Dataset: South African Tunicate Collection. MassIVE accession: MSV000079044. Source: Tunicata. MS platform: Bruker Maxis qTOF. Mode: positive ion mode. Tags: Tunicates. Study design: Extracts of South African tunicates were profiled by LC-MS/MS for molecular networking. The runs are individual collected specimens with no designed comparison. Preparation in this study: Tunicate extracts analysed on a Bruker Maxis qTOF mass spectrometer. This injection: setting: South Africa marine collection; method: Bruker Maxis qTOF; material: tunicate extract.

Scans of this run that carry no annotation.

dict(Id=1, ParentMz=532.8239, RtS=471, mz=[200.9733, 212.9557, 214.9537, 215.9515, 248.0835, 280.8450, 301.1402, 315.0015, 316.9977, 327.9973, 380.8958, 382.8863, 395.9212, 397.9134, 436.8890, 451.9085, 530.8278, 532.8254], height=[15, 61, 78, 10, 19, 10, 10, 16, 32, 10, 24, 10, 11, 13, 10, 28, 100, 70])

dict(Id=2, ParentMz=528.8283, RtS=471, mz=[212.9546, 213.9614, 214.9532, 236.0843, 248.0822, 301.1412, 315.0002, 317.0020, 325.9978, 327.9857, 380.8970, 392.8923, 393.9077, 395.9172, 406.9086, 449.9124, 527.3224, 528.8277], height=[100, 20, 19, 21, 24, 38, 35, 19, 21, 26, 20, 28, 24, 24, 23, 20, 19, 70])

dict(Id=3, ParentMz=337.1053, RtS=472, mz=[137.8458, 166.1691, 184.0522, 199.0983, 219.1792, 291.1462, 293.1682, 295.0849, 320.2511, 330.1624, 335.1263, 335.1775, 335.2547, 337.1057], height=[8, 5, 8, 9, 14, 9, 7, 6, 8, 6, 100, 10, 10, 79])

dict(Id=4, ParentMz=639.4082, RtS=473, mz=[156.0724, 184.0743, 239.1593, 254.1976, 314.7266, 327.3456, 328.3306, 335.1219, 336.1398, 338.1108, 359.2160, 365.1354, 365.2000, 387.2066, 409.8747, 413.1966, 636.4502, 639.4052], height=[10, 10, 8, 8, 8, 6, 8, 15, 6, 7, 9, 11, 12, 6, 6, 8, 11, 100])

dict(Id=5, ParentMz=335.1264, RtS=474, mz=[137.1345, 158.1074, 189.0922, 209.2009, 221.1137, 266.1201, 293.1750, 319.2659, 333.1678, 333.2396, 335.1262], height=[5, 5, 6, 5, 6, 5, 8, 6, 38, 11, 100])

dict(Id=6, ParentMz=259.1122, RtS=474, mz=[105.0339, 106.0339, 119.0931, 123.1147, 124.1185, 127.0419, 133.0696, 152.0614, 153.0723, 154.0730, 181.0647, 187.0565, 244.1770, 257.1160, 257.1555, 257.1945, 257.2426, 259.1126], height=[39, 6, 7, 8, 6, 14, 11, 12, 18, 13, 44, 7, 7, 5, 7, 12, 9, 100])

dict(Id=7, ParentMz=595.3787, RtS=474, mz=[133.0845, 209.1284, 267.1040, 283.2270, 284.2316, 301.1417, 302.1441, 317.1621, 317.2083, 322.2499, 333.1681, 335.1285, 337.1100, 366.1407, 376.3047, 575.6616, 579.3349, 595.3794], height=[7, 7, 8, 8, 8, 17, 11, 10, 10, 7, 7, 26, 8, 7, 7, 8, 7, 100])

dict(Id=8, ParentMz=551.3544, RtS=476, mz=[145.0618, 149.0249, 184.0665, 186.0841, 209.1887, 237.1504, 261.1086, 273.1475, 275.2036, 277.2162, 287.1462, 301.1414, 302.1540, 333.1739, 421.2435, 479.2586, 548.3950, 551.3530], height=[4, 5, 4, 4, 6, 4, 4, 4, 3, 9, 3, 14, 3, 3, 4, 3, 4, 100])

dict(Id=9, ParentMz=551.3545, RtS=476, mz=[141.0669, 142.0584, 184.0705, 188.1016, 199.0905, 229.0300, 273.1508, 275.1956, 277.2152, 283.2257, 301.1404, 302.1445, 333.1777, 351.1050, 548.3681, 548.8958, 549.3812, 551.3545], height=[4, 6, 4, 4, 6, 4, 7, 4, 6, 6, 12, 8, 3, 5, 5, 4, 4, 100])

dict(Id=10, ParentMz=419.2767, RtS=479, mz=[91.0600, 143.0495, 184.0735, 209.1522, 209.1903, 210.1934, 224.1652, 235.0605, 252.2573, 263.2241, 270.1286, 280.1234, 321.2534, 357.2889, 416.7401, 417.2126, 417.2601, 419.2768], height=[9, 8, 7, 7, 100, 11, 8, 8, 8, 9, 10, 9, 6, 6, 6, 6, 7, 79])

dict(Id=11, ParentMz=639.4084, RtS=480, mz=[184.0744, 185.0885, 214.1119, 287.1493, 301.1608, 303.2394, 343.2188, 359.2169, 361.2412, 362.1957, 365.1376, 419.1739, 520.8068, 538.6422, 607.4301, 636.4583, 637.4449, 639.4072], height=[8, 4, 3, 5, 3, 3, 2, 3, 3, 5, 8, 3, 2, 3, 2, 3, 3, 100])

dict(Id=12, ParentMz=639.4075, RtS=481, mz=[184.0701, 210.1926, 271.1501, 283.2283, 298.0735, 331.2197, 336.6853, 343.2270, 360.3320, 365.1385, 415.7305, 445.1873, 497.0589, 549.3802, 553.2921, 636.4682, 637.4034, 639.4067], height=[3, 4, 4, 4, 3, 4, 3, 5, 4, 5, 3, 3, 3, 3, 4, 3, 3, 100])

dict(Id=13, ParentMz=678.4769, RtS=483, mz=[184.0728, 209.1906, 247.2000, 291.2347, 336.2874, 337.1048, 365.1299, 366.1345, 393.1982, 399.2443, 417.2174, 418.1139, 419.1855, 516.2440, 518.4062, 597.3312, 661.4443, 678.4759], height=[32, 16, 15, 38, 16, 20, 42, 20, 18, 15, 13, 16, 16, 17, 22, 20, 32, 100])

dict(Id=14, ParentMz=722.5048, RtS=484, mz=[119.0484, 163.1150, 175.1003, 184.0716, 208.1387, 247.2092, 291.2440, 333.1698, 337.1101, 411.1829, 433.2128, 511.2942, 573.4150, 584.3293, 619.3270, 705.4817, 719.4844, 722.5029], height=[25, 18, 17, 67, 17, 22, 18, 21, 15, 17, 18, 16, 16, 17, 16, 18, 16, 100])

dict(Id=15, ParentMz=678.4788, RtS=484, mz=[133.0854, 184.0733, 185.0715, 200.0980, 247.2066, 287.1706, 291.2384, 333.1776, 365.1352, 401.2294, 441.2219, 447.1846, 471.2040, 628.5975, 661.4501, 662.4552, 663.4675, 678.4803], height=[11, 23, 9, 13, 32, 10, 13, 11, 12, 24, 12, 14, 10, 9, 28, 9, 13, 100])

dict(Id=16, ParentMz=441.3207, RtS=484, mz=[177.1116, 184.0733, 194.0758, 209.1959, 217.1584, 231.1725, 232.1768, 235.1720, 235.2056, 249.1784, 296.1843, 313.1084, 315.1790, 316.1829, 332.2042, 348.2150, 395.3147, 441.3185], height=[16, 17, 8, 9, 7, 100, 30, 10, 11, 16, 8, 7, 18, 9, 7, 8, 7, 16])

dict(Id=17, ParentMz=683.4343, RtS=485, mz=[184.0706, 193.0825, 214.1222, 243.1250, 288.1530, 295.1961, 333.1660, 342.1996, 347.1656, 366.1839, 464.2659, 485.1809, 597.3206, 598.3179, 675.0748, 680.4777, 681.3646, 683.4343], height=[2, 1, 1, 1, 1, 1, 1, 1, 1, 1, 1, 1, 2, 1, 1, 1, 1, 100])

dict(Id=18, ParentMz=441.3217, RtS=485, mz=[209.1154, 209.1869, 231.1732, 232.1756, 233.1848, 235.1688, 237.1822, 249.1844, 250.1809, 315.1802], height=[4, 9, 100, 30, 5, 5, 5, 13, 8, 9])

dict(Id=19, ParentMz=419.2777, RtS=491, mz=[107.0899, 142.0609, 155.0656, 171.0611, 171.1544, 184.0730, 197.1535, 209.1901, 210.1945, 223.2052, 277.1476, 293.1349, 294.1469, 303.0314, 333.1690, 334.1798, 373.2356, 419.2785], height=[1, 5, 3, 2, 2, 2, 2, 33, 8, 2, 1, 7, 2, 1, 4, 2, 2, 100])

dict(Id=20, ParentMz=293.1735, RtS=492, mz=[107.0845, 121.1005, 126.0891, 139.1109, 162.0577, 169.1388, 176.1152, 181.0509, 190.0850, 208.1699, 222.9719, 226.0659, 238.2150, 262.2566, 271.2148, 291.2345, 291.2652, 293.1732], height=[9, 6, 5, 7, 5, 6, 5, 6, 4, 5, 4, 4, 11, 7, 5, 8, 9, 100])

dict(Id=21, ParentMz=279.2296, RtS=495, mz=[121.0342, 126.0914, 135.1202, 136.0890, 149.0237, 150.0282, 167.1390, 205.0862, 212.0254, 221.1189, 222.1170, 223.2072, 232.1858, 263.2371, 277.1397, 277.2137, 277.2530, 279.2286], height=[6, 6, 12, 12, 100, 12, 9, 6, 6, 6, 10, 27, 7, 17, 6, 26, 26, 28])

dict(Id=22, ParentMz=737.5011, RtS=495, mz=[126.0535, 184.0730, 185.0785, 237.0114, 239.2081, 360.3236, 363.2128, 377.2011, 401.2314, 407.2435, 448.2768, 454.3226, 481.7484, 503.2990, 735.5981, 737.5005], height=[7, 54, 5, 5, 8, 5, 7, 6, 12, 5, 9, 7, 8, 7, 6, 100])

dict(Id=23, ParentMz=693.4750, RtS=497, mz=[147.0813, 184.0747, 327.1988, 329.1804, 337.1077, 338.1226, 341.2045, 381.1957, 391.2791, 401.2300, 413.2629, 414.2755, 461.2904, 634.4991, 689.5389, 690.4276, 690.5137, 693.4716], height=[6, 9, 4, 7, 10, 5, 5, 7, 5, 6, 9, 5, 7, 5, 5, 5, 5, 100])

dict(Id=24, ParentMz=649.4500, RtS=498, mz=[184.0710, 212.1458, 254.1650, 281.0707, 297.2413, 309.2456, 333.1617, 337.1042, 349.1801, 365.1390, 383.2214, 391.2087, 416.7359, 429.2889, 445.2584, 539.3981, 646.5130, 649.4472], height=[17, 5, 4, 3, 3, 4, 6, 18, 3, 5, 4, 7, 4, 4, 3, 4, 5, 100])

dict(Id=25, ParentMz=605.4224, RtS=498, mz=[184.0748, 284.2735, 297.2415, 298.2386, 303.2317, 307.2215, 309.2774, 323.2513, 333.1656, 334.1678, 337.1096, 339.2085, 355.1778, 400.2906, 424.2929, 463.3851, 590.8417, 605.4219], height=[9, 8, 14, 12, 6, 9, 11, 9, 6, 10, 7, 10, 6, 6, 6, 6, 7, 100])

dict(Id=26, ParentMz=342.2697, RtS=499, mz=[105.0314, 105.0472, 119.0836, 163.0778, 175.0081, 203.1476, 224.2123, 268.3071, 270.2938, 299.2000, 301.1378, 301.1677, 322.3374, 323.2459, 340.2022, 340.3561, 340.7475, 342.2700], height=[20, 19, 28, 34, 17, 17, 22, 20, 15, 17, 21, 17, 20, 12, 17, 38, 24, 100])

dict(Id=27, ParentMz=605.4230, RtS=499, mz=[149.1282, 184.0746, 185.0838, 223.2042, 283.2607, 284.2586, 297.2374, 298.2469, 321.2402, 323.2599, 329.1987, 331.2547, 333.1666, 337.1095, 341.2645, 492.3431, 495.8708, 605.4213], height=[4, 8, 4, 4, 5, 5, 11, 9, 8, 9, 4, 5, 8, 8, 4, 5, 4, 100])

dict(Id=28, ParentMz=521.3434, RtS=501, mz=[93.0330, 104.1068, 184.0729, 222.9877, 223.2070, 224.2062, 232.1891, 239.2018, 245.1813, 294.1928, 297.2408, 298.2428, 298.2746, 299.2470, 301.1415, 518.3780, 519.3683, 521.3422], height=[5, 6, 28, 5, 15, 5, 5, 11, 5, 6, 100, 24, 7, 8, 16, 14, 8, 39])

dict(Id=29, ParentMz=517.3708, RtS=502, mz=[199.1430, 223.2034, 292.2644, 293.2083, 293.2466, 294.2732, 297.2404, 298.2461, 299.1655, 309.1922, 309.2792, 365.0857, 514.2913, 517.3704], height=[3, 11, 4, 4, 10, 4, 73, 15, 3, 4, 5, 4, 3, 100])

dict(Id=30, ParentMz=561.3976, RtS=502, mz=[138.9688, 223.2072, 241.0143, 263.0952, 297.2437, 311.2492, 336.3099, 337.0981, 338.1168, 339.1772, 361.2389, 390.2349, 435.7631, 436.2656, 491.5632, 544.3903, 558.3531, 561.3992], height=[7, 8, 7, 8, 13, 8, 7, 9, 12, 14, 8, 8, 8, 8, 8, 8, 8, 100])

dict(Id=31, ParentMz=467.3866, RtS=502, mz=[223.2103, 245.1889, 246.1921, 263.1994], height=[5, 100, 16, 12])

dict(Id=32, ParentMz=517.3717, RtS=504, mz=[178.0789, 184.0734, 223.2064, 265.0112, 292.2596, 293.1754, 293.2490, 294.2822, 295.2200, 297.2394, 298.2472, 299.1648, 313.2916, 444.8095, 497.2570, 499.3578, 509.8250, 517.3700], height=[6, 6, 20, 6, 9, 11, 13, 25, 6, 100, 19, 9, 8, 6, 6, 6, 6, 51])

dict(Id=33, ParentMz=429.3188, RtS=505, mz=[111.0835, 122.0968, 124.0870, 153.1326, 155.0706, 183.1137, 209.1908, 210.1925, 223.2047, 224.2068, 225.1960, 234.0192, 271.1519, 370.2324, 387.2495, 387.6958, 427.2456, 429.3179], height=[4, 4, 4, 5, 4, 4, 11, 4, 51, 6, 4, 4, 4, 4, 6, 4, 5, 100])

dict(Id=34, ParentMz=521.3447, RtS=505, mz=[127.0376, 166.0642, 184.0710, 223.2030, 224.2107, 259.1895, 297.1944, 297.2423, 298.2395, 301.1395, 301.2116, 303.2336, 311.2598, 397.2024, 498.4790, 505.3210, 519.3380, 521.3422], height=[8, 8, 7, 17, 10, 8, 10, 50, 17, 46, 10, 13, 8, 8, 13, 7, 8, 100])

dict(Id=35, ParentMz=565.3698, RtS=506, mz=[133.0876, 184.0760, 224.2106, 241.0782, 249.1894, 267.1865, 279.2261, 291.2304, 297.2364, 298.2457, 301.1359, 323.2678, 332.2290, 343.2062, 562.4078, 565.3676], height=[7, 8, 5, 8, 8, 5, 7, 9, 8, 8, 6, 7, 9, 6, 7, 100])

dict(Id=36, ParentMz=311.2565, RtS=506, mz=[111.1163, 145.0992, 161.0083, 191.1092, 209.1174, 210.1218, 237.1121, 238.1100, 255.1208, 291.2626, 291.7308, 292.2722, 293.1753, 293.2488, 309.1993, 309.2414, 309.2766, 311.2549], height=[7, 7, 7, 8, 19, 8, 25, 7, 17, 8, 6, 8, 7, 19, 18, 7, 20, 100])

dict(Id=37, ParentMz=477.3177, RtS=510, mz=[183.1376, 184.0734, 223.2054, 239.1239, 239.2010, 240.2047, 246.1852, 253.2150, 257.1888, 367.3041, 477.3162], height=[19, 6, 8, 4, 100, 11, 5, 12, 5, 4, 18])

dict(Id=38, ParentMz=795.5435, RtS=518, mz=[125.0009, 184.0741, 185.0881, 311.2523, 337.1089, 354.2123, 355.2740, 355.2993, 441.3311, 455.7313, 607.5798, 613.5588, 614.5488, 791.6031, 792.5711, 793.6431, 795.5413], height=[8, 100, 14, 6, 11, 8, 7, 9, 11, 8, 8, 8, 9, 11, 7, 16, 41])

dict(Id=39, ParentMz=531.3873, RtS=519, mz=[231.1751, 257.1837, 279.2333, 293.2470, 297.2452, 307.2162, 307.2622, 309.2712, 311.2560, 312.2663, 313.1808, 333.1735, 393.2502, 512.3099, 516.3535, 529.2083, 529.3118, 531.3895], height=[8, 9, 6, 12, 6, 8, 6, 6, 100, 10, 8, 6, 8, 6, 10, 9, 9, 42])

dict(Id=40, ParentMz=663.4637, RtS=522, mz=[184.0723, 276.1174, 311.2581, 312.2609, 337.1124, 365.1271, 373.1649, 373.2737, 375.2863, 388.2457, 503.8078, 519.3600, 523.4969, 642.4891, 661.4272, 663.4648], height=[19, 5, 13, 8, 18, 8, 5, 5, 11, 38, 7, 5, 6, 5, 5, 100])

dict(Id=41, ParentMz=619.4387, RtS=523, mz=[184.0714, 185.0789, 189.0980, 235.2081, 267.1820, 311.2583, 312.2544, 331.2200, 333.1670, 337.1058, 337.2381, 348.7244, 355.7039, 356.2776, 447.7639, 617.3612, 619.4395], height=[13, 8, 6, 9, 10, 23, 11, 5, 24, 10, 10, 8, 8, 8, 8, 6, 100])

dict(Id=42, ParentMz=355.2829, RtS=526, mz=[108.0837, 165.1624, 175.1048, 223.0081, 256.2113, 266.2874, 284.2932, 313.2974, 331.3054, 332.3062, 333.3022, 335.2969, 338.3377, 341.0820, 344.0120, 345.7293, 353.1654, 355.2823], height=[2, 2, 2, 2, 2, 4, 4, 2, 6, 4, 2, 2, 3, 2, 2, 2, 2, 100])

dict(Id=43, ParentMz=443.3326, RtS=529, mz=[116.0750, 139.1140, 141.1634, 147.0797, 161.0945, 163.0732, 199.2102, 223.2055, 233.1843, 238.2218, 255.1406, 283.2276, 287.2109, 301.2123, 402.7838, 425.2651, 441.2711, 443.3338], height=[9, 11, 7, 7, 8, 6, 13, 11, 6, 8, 6, 7, 8, 7, 8, 8, 6, 100])

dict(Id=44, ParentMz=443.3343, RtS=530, mz=[151.0347, 169.1027, 191.1862, 217.1228, 221.0542, 223.2034, 229.1109, 233.1903, 235.2050, 237.1492, 237.2197, 291.6943, 343.2309, 387.1818, 401.2618, 425.3604, 441.3259, 443.3355], height=[6, 6, 8, 6, 6, 7, 5, 16, 8, 6, 9, 7, 6, 5, 5, 5, 6, 100])

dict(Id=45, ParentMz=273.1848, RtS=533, mz=[145.1042, 147.0833, 148.0876, 155.1009, 156.0040, 187.0737, 188.0968, 189.0910, 189.1238, 202.0989, 203.1109, 212.2138, 230.2172, 231.1782, 233.1893, 268.1852, 271.1964, 273.1859], height=[8, 7, 6, 8, 7, 5, 8, 24, 10, 25, 5, 6, 15, 7, 7, 7, 33, 100])

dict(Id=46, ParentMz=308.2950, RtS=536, mz=[140.1112, 143.0898, 153.0585, 166.1696, 178.1638, 181.1190, 209.1184, 214.2310, 237.1140, 247.2043, 251.2414, 255.1239, 273.2293, 292.2002, 292.2632, 293.2852, 302.7474, 308.2948], height=[17, 14, 21, 13, 15, 15, 56, 14, 15, 11, 14, 39, 13, 14, 11, 15, 15, 100])

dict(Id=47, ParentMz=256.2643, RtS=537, mz=[111.0837, 139.9855, 147.1226, 155.0928, 157.0835, 169.0999, 174.0961, 183.1894, 184.1386, 209.1224, 216.1821, 220.2137, 254.2193, 256.2629], height=[8, 7, 7, 5, 8, 12, 5, 8, 7, 6, 5, 6, 11, 100])

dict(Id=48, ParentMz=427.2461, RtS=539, mz=[95.0875, 141.1622, 146.9577, 159.0816, 165.0717, 167.1083, 184.0770, 197.2283, 211.2081, 237.2171, 241.1097, 298.1151, 301.1440, 302.1511, 359.2589, 410.7698, 425.3119, 427.2449], height=[3, 3, 4, 2, 3, 3, 3, 2, 7, 4, 4, 2, 3, 2, 2, 3, 3, 100])

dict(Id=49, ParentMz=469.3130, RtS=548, mz=[143.0887, 184.0714, 211.1017, 211.1479, 223.2084, 231.1721, 233.1954, 237.2215, 238.2309, 245.1876, 255.2316, 256.2357, 259.2060, 262.1087, 350.2556, 350.7572, 467.3242, 469.3132], height=[5, 13, 6, 6, 7, 8, 5, 29, 7, 8, 8, 5, 9, 6, 7, 5, 15, 100])

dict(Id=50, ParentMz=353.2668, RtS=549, mz=[93.0731, 99.0648, 113.0741, 131.0919, 147.0854, 159.0938, 221.2207, 243.1798, 253.2117, 313.1717, 313.2864, 321.3161, 331.3033, 332.3045, 338.3416, 351.1641, 351.2287, 353.2637], height=[10, 8, 21, 9, 9, 9, 13, 8, 9, 8, 18, 11, 40, 24, 50, 10, 10, 100])

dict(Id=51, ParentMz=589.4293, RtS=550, mz=[108.0837, 233.1730, 251.2348, 262.1956, 311.2641, 333.1672, 337.1044, 337.2733, 337.3133, 338.1048, 338.2744, 341.2518, 411.3616, 412.3755, 439.3376, 447.7757, 465.7584, 589.4263], height=[7, 6, 6, 7, 6, 8, 17, 7, 18, 11, 7, 6, 11, 7, 7, 7, 7, 100])

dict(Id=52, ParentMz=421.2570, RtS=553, mz=[97.0619, 127.1141, 135.0427, 149.0272, 153.0546, 157.0962, 163.1204, 171.0653, 171.1384, 184.0720, 273.2758, 309.1335, 309.6733, 313.2146, 342.0898, 361.2357, 365.7320, 421.2574], height=[2, 4, 2, 2, 10, 2, 1, 2, 3, 2, 2, 3, 1, 2, 2, 2, 2, 100])

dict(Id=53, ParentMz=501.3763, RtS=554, mz=[179.0744, 180.1366, 181.1156, 195.1687, 241.0757, 249.2157, 250.2218, 251.2039, 251.2361, 252.2381, 263.2399, 276.1733, 277.2087, 392.2648, 425.2608, 499.2101, 501.3778], height=[6, 7, 6, 6, 6, 8, 6, 6, 63, 10, 8, 7, 7, 7, 5, 6, 100])

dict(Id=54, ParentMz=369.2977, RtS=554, mz=[107.0864, 131.0892, 147.0423, 155.0538, 175.1165, 179.0784, 184.0704, 210.2591, 243.1618, 251.2414, 253.2502, 256.9986, 327.2279, 334.2669, 367.2245, 367.2660, 367.3001, 369.2992], height=[7, 6, 7, 7, 7, 8, 12, 7, 7, 9, 11, 7, 7, 7, 13, 5, 6, 100])

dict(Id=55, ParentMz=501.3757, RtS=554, mz=[237.2271, 249.2215, 250.9735, 251.2372, 252.2404, 253.2410, 501.3775], height=[4, 5, 4, 100, 25, 6, 47])

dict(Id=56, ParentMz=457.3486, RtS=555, mz=[97.0991, 121.1037, 186.1734, 209.1537, 209.1898, 210.1896, 222.1554, 223.2125, 247.1432, 251.2357, 259.2160, 286.2009, 288.2772, 324.2010, 435.3605, 455.2774, 455.3230, 457.3508], height=[6, 5, 5, 5, 14, 4, 4, 5, 5, 9, 6, 6, 6, 4, 6, 7, 4, 100])

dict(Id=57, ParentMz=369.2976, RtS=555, mz=[85.0350, 131.0913, 184.0784, 185.0706, 251.2340, 264.2750, 349.7501, 350.3062, 367.1425, 367.2244, 367.2602, 369.2983], height=[8, 8, 12, 8, 10, 5, 8, 6, 6, 5, 6, 100])

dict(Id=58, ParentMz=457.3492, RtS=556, mz=[151.1169, 181.1573, 207.1347, 209.1540, 209.1926, 210.1997, 227.1243, 251.2357, 252.2489, 273.2192, 455.1819, 455.3176, 455.3594, 457.3506], height=[5, 5, 6, 4, 19, 4, 5, 22, 5, 4, 5, 8, 4, 100])

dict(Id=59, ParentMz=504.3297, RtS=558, mz=[251.2380, 252.2412, 253.2450, 504.3315], height=[100, 25, 4, 21])

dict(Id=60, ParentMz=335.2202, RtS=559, mz=[95.0117, 111.1196, 120.0708, 149.0230, 149.1331, 168.0315, 224.0935, 224.1245, 247.2069, 263.1115, 274.2257, 289.2112, 302.2881, 317.2904, 319.2567, 333.1705, 333.2727, 335.2207], height=[5, 7, 4, 4, 7, 9, 4, 6, 5, 4, 6, 4, 5, 7, 4, 26, 16, 100])

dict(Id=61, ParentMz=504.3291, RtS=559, mz=[121.1036, 185.8590, 196.1794, 236.1313, 247.0946, 251.2373, 252.2402, 253.2439, 259.2194, 293.2490, 380.2667, 442.2826, 443.3688, 465.3167, 501.3723, 502.3207, 504.3339], height=[5, 6, 9, 8, 8, 100, 21, 5, 7, 6, 5, 5, 6, 4, 11, 15, 31])

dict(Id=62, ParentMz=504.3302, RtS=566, mz=[218.1144, 236.1308, 251.2355, 267.2304, 332.1803, 444.3089, 445.3030, 502.3070, 504.3289], height=[4, 11, 8, 4, 11, 11, 5, 12, 100])

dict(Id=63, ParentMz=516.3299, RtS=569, mz=[184.0725, 202.1189, 213.0745, 215.0585, 223.2119, 230.1140, 248.1250, 249.1520, 251.2358, 261.1150, 263.2432, 279.2418, 305.3066, 307.2678, 358.2019, 388.2920, 404.2013, 516.3278], height=[5, 12, 11, 6, 6, 5, 12, 4, 9, 4, 7, 8, 6, 5, 6, 6, 8, 100])

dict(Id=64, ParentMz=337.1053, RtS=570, mz=[137.0970, 175.1584, 195.1703, 293.1776, 297.2224, 303.2959, 317.2807, 319.3013, 335.1792, 335.2193, 335.2915, 337.1055], height=[6, 6, 5, 4, 4, 4, 8, 8, 8, 13, 13, 100])

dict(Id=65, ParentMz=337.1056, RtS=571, mz=[109.1001, 124.0807, 147.1217, 149.0214, 170.1152, 293.1753, 296.2961, 317.2928, 321.3077, 322.2736, 335.1425, 335.1795, 335.2256, 335.2914, 337.1065], height=[10, 9, 8, 9, 8, 15, 6, 6, 6, 6, 5, 19, 15, 10, 100])

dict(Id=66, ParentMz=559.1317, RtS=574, mz=[155.1055, 177.1087, 223.0655, 225.0637, 227.0405, 267.9930, 283.0609, 286.0095, 300.0653, 301.0657, 357.0671, 358.0652, 372.1034, 373.0960, 374.0913, 447.1232, 556.3562, 559.1296], height=[3, 4, 4, 6, 3, 4, 3, 6, 4, 4, 5, 3, 4, 7, 3, 3, 4, 100])

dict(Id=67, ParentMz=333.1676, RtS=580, mz=[149.0616, 221.1176, 233.1907, 235.2111, 242.9911, 260.9415, 273.2177, 313.2181, 313.2679, 331.1817, 331.2641, 333.1677], height=[5, 9, 5, 7, 7, 8, 5, 7, 8, 9, 14, 100])

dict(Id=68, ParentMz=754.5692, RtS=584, mz=[101.0602, 119.0915, 145.0665, 168.0779, 184.0736, 185.0787, 276.2690, 287.2414, 383.2184, 574.4781, 613.5510, 717.9791, 723.4677, 751.5346, 751.6003, 754.5768], height=[5, 5, 4, 10, 100, 6, 5, 4, 5, 13, 5, 5, 5, 5, 9, 6])

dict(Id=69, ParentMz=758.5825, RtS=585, mz=[124.9981, 168.0769, 184.0746, 185.0782, 186.0779, 352.2839, 577.5448, 596.3336, 647.4558, 676.8342, 756.5436], height=[4, 7, 100, 4, 4, 4, 4, 5, 4, 4, 12])

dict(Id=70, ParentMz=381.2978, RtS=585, mz=[113.1011, 124.9982, 168.0905, 184.0742, 185.0801, 217.1895, 272.2577, 280.2735, 282.2915, 300.2947, 313.1620, 338.3346, 364.3557, 366.3752, 374.3040, 379.1347, 379.2945, 381.2983], height=[19, 18, 22, 100, 16, 19, 20, 19, 15, 17, 19, 18, 17, 52, 27, 15, 20, 72])

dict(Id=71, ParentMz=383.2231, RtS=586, mz=[124.9979, 135.1193, 184.0759, 185.0738, 185.1006, 196.1292, 264.2765, 269.1811, 275.0982, 338.3432, 339.3438, 366.3708, 367.2891, 375.8036, 381.2977, 383.2227], height=[5, 7, 11, 6, 8, 10, 7, 5, 5, 9, 8, 9, 6, 8, 22, 100])

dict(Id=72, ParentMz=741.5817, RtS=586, mz=[155.1035, 184.0740, 185.0782, 311.2891, 323.2674, 381.3029, 382.2946, 383.2322, 387.2787, 430.7422, 446.3639, 558.4832, 559.4874, 599.5500, 730.4503, 738.5256, 739.5764, 741.5887], height=[5, 100, 6, 4, 4, 5, 5, 6, 5, 4, 4, 5, 6, 4, 4, 7, 9, 13])

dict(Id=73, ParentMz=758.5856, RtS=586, mz=[161.1325, 168.0792, 184.0741, 185.0748, 330.2506, 400.7556, 430.8207, 613.5578, 621.9200, 642.6022, 755.5825, 756.5567, 758.5856], height=[4, 7, 100, 9, 5, 4, 5, 4, 4, 5, 4, 7, 18])

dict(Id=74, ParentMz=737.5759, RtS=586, mz=[109.0856, 131.0869, 184.0742, 227.1895, 253.0735, 255.2070, 300.1826, 309.2118, 333.1716, 337.1049, 378.2664, 381.2996, 392.2899, 558.4686, 708.5145, 720.5377, 733.5950, 737.5822], height=[5, 6, 100, 4, 5, 6, 5, 6, 7, 7, 4, 10, 4, 6, 4, 9, 6, 21])
